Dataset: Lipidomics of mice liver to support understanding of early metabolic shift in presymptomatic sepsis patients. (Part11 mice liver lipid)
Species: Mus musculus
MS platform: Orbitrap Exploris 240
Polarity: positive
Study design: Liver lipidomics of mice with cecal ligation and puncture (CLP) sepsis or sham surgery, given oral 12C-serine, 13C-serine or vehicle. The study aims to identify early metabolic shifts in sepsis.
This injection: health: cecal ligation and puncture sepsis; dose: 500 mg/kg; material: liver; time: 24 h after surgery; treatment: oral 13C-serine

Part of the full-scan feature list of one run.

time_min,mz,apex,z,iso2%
12.94,838.632,9.6e5,1,-
13.02,1005.166,1.4e6,1,86
13.02,991.187,1.2e6,1,39
13.02,989.188,9.8e5,-,-
13.03,990.186,1.1e6,-,-
13.03,707.501,5.5e5,-,-
13.03,1011.252,4.4e5,-,-
13.04,1026.282,1.5e6,1,89
13.04,1073.236,1.5e6,-,-
13.04,1072.235,1.3e6,-,-
13.04,971.206,3.5e5,-,-
13.05,686.572,1.3e6,1,-
13.05,691.528,1.0e6,1,13
13.05,967.211,8.3e5,-,-
13.05,990.241,5.4e5,-,-
13.05,877.159,3.6e5,1,78
13.07,1087.250,6.0e5,-,-
13.07,1049.209,5.8e5,1,-
13.07,1089.249,3.3e5,-,-
13.08,908.238,2.0e6,-,-
13.08,1075.233,8.8e5,-,-
13.08,1104.263,7.4e5,-,-
13.08,1149.307,3.1e5,1,68
13.08,864.648,3.0e5,1,-
13.09,909.239,1.8e6,1,57
13.09,1120.222,4.8e5,1,-
13.09,1176.293,3.2e5,-,-
13.09,787.327,2.8e5,-,-
13.10,639.575,3.5e6,1,-
13.10,313.274,1.1e6,-,-
13.10,677.466,8.8e5,1,-
13.10,1164.284,8.0e5,1,-
13.10,722.528,7.4e5,-,-
13.10,371.240,4.3e5,-,-
13.10,683.482,4.2e5,-,-
13.10,726.534,3.5e5,-,-
13.11,652.588,4.1e6,1,12
13.11,1208.002,3.5e6,1,39
13.11,337.274,8.6e5,-,-
13.11,593.514,7.9e5,-,-
13.11,666.603,7.7e5,-,-
13.11,1139.255,5.7e5,1,-
13.11,1118.224,5.3e5,-,-
13.11,745.454,4.7e5,1,-
13.11,740.618,4.4e5,-,-
13.11,1177.298,4.0e5,-,-
13.11,772.566,3.3e5,-,-
13.11,1117.227,2.8e5,-,-
13.12,712.587,2.1e6,1,24
13.12,575.503,1.6e6,1,14
13.12,834.257,1.6e6,1,61
13.12,680.480,9.5e5,-,-
13.12,1255.189,8.2e5,-,-
13.12,1312.251,7.6e5,1,50
13.12,1060.256,7.5e5,-,-
13.12,1310.251,6.5e5,-,-
13.12,684.203,5.2e5,-,-
13.12,925.272,4.1e5,-,-
13.12,733.514,4.1e5,-,-
13.12,1224.324,3.8e5,-,-
13.12,482.405,3.8e5,-,-
13.12,1195.312,3.4e5,1,-
13.12,811.601,3.1e5,-,-
13.12,870.308,3.0e5,-,-
13.13,802.285,2.0e6,1,69
13.13,652.146,1.5e6,-,-
13.13,708.511,1.3e6,1,21
13.13,1058.259,8.1e5,-,-
13.13,800.270,7.2e5,-,-
13.13,1257.187,6.4e5,1,45
13.13,468.389,2.9e5,-,-
13.14,651.145,2.1e6,-,-
13.14,1190.316,1.5e6,-,-
13.16,716.527,2.2e6,-,-
13.17,1073.503,3.8e6,-,-
13.17,429.089,2.2e6,-,-
13.17,268.081,2.1e6,-,-
13.17,1057.286,2.0e6,-,-
13.17,445.120,1.9e6,-,-
13.17,227.448,1.9e6,-,-
13.17,360.362,1.9e6,-,-
13.17,809.594,1.6e6,-,-
13.17,836.616,1.6e6,-,-
13.17,268.072,1.5e6,-,-
13.17,1088.322,1.5e6,-,-
13.17,1199.221,1.4e6,-,-
13.17,840.649,9.0e5,-,-
13.19,1113.334,3.8e6,-,-
13.19,746.569,3.3e6,1,-
13.19,371.102,2.7e6,-,-
13.19,1138.251,2.5e6,-,-
13.19,1098.322,2.3e6,-,-
13.19,268.331,1.9e6,-,-
13.19,774.568,1.9e6,-,-
13.19,1129.453,1.8e6,-,-
13.19,308.026,1.8e6,-,-
13.19,1193.316,1.8e6,-,-
13.19,268.323,1.8e6,-,-
13.19,268.581,1.8e6,-,-
13.19,268.572,1.7e6,-,-
13.19,225.043,1.6e6,-,-
13.19,268.830,1.4e6,-,-
13.19,344.976,1.3e6,-,-
13.19,1086.323,1.1e6,-,-
13.19,782.076,1.1e6,-,-
13.20,801.588,1.6e6,-,-
13.20,752.558,9.9e5,-,-
13.21,1026.283,2.8e6,1,85
13.21,703.481,1.9e6,-,-
13.21,740.218,9.3e5,-,-
13.21,758.335,8.7e5,-,-
13.22,662.572,3.4e6,1,-
13.22,772.584,2.5e6,1,-
13.22,339.290,2.4e6,-,-
13.22,876.305,2.3e6,-,-
13.22,877.304,2.3e6,-,-
13.22,337.274,2.0e6,-,-
13.22,285.221,1.7e6,-,-
13.22,737.216,1.5e6,-,-
13.22,781.450,1.3e6,-,-
13.22,614.551,9.8e5,-,-
13.23,624.237,2.8e6,-,-
13.23,625.237,2.3e6,1,-
13.23,834.256,2.2e6,1,54
13.23,794.457,1.9e6,-,-
13.23,692.618,1.8e6,-,-
13.23,825.478,1.6e6,-,-
13.23,789.080,9.4e5,-,-
13.23,830.608,8.5e5,-,-
13.23,771.123,7.2e5,3,-
13.24,803.590,1.3e6,-,-
13.24,794.584,1.2e6,-,-
13.24,743.549,9.5e5,-,-
13.24,892.301,9.5e5,1,-
13.24,618.582,9.2e5,-,-
13.24,869.642,6.1e5,-,-
13.25,828.858,1.3e6,-,-
13.25,761.559,1.1e6,-,-
13.25,779.242,9.5e5,-,-
13.25,770.566,9.2e5,-,-
13.25,808.968,8.6e5,-,-
13.25,823.228,7.9e5,-,-
13.25,816.225,7.5e5,-,-
13.25,753.560,6.8e5,-,-
13.25,796.210,6.4e5,-,-
13.25,821.728,6.4e5,-,-
13.25,769.787,4.9e5,-,-
13.25,749.887,4.4e5,-,-
13.26,799.669,4.1e6,1,13
13.26,722.528,1.5e6,-,-
13.26,834.612,1.1e6,-,-
13.26,756.559,1.1e6,3,-
13.26,730.539,1.0e6,-,-
13.26,767.788,1.0e6,-,-
13.26,805.591,1.0e6,-,-
13.26,766.570,9.2e5,1,-
13.26,748.553,8.4e5,-,-
13.26,823.480,8.1e5,-,-
13.26,746.888,7.8e5,-,-
13.26,761.450,7.1e5,-,-
13.26,808.845,7.0e5,-,-
13.26,732.542,6.6e5,-,-
13.26,839.619,6.1e5,-,-
13.26,821.355,5.9e5,-,-
13.26,1255.281,5.6e5,-,-
13.26,1237.263,5.0e5,-,-
13.26,1140.343,4.0e5,-,-
13.27,796.585,3.6e6,1,30
13.27,1296.343,1.7e6,-,-
13.27,777.574,1.2e6,-,-
13.27,1224.248,8.7e5,-,-
13.27,754.889,7.5e5,-,-
13.27,817.978,7.0e5,-,-
13.27,1140.592,6.9e5,-,-
13.27,859.631,6.7e5,-,-
13.27,1125.832,6.3e5,-,-
13.27,785.202,6.2e5,-,-
13.27,757.559,6.0e5,-,-
13.27,818.565,5.8e5,-,-
13.27,1154.853,5.3e5,-,-
13.27,837.991,5.1e5,-,-
13.27,841.494,4.4e5,-,-
13.27,767.067,4.2e5,2,-
13.28,1297.344,2.2e6,1,90
13.28,536.613,1.9e6,1,-
13.28,825.106,1.0e6,-,-
13.28,763.008,9.8e5,-,-
13.28,751.554,8.7e5,-,-
13.28,823.605,8.6e5,-,-
13.28,785.690,8.4e5,-,-
13.28,787.245,7.0e5,-,-
13.28,892.657,6.7e5,-,-
13.28,777.459,6.2e5,-,-
13.28,848.745,6.2e5,-,-
13.28,762.896,6.0e5,-,-
13.28,798.474,5.4e5,-,-
13.28,1030.280,5.4e5,-,-
13.28,735.433,4.7e5,-,-
13.28,1155.108,4.2e5,-,-
13.29,773.653,2.3e6,1,-
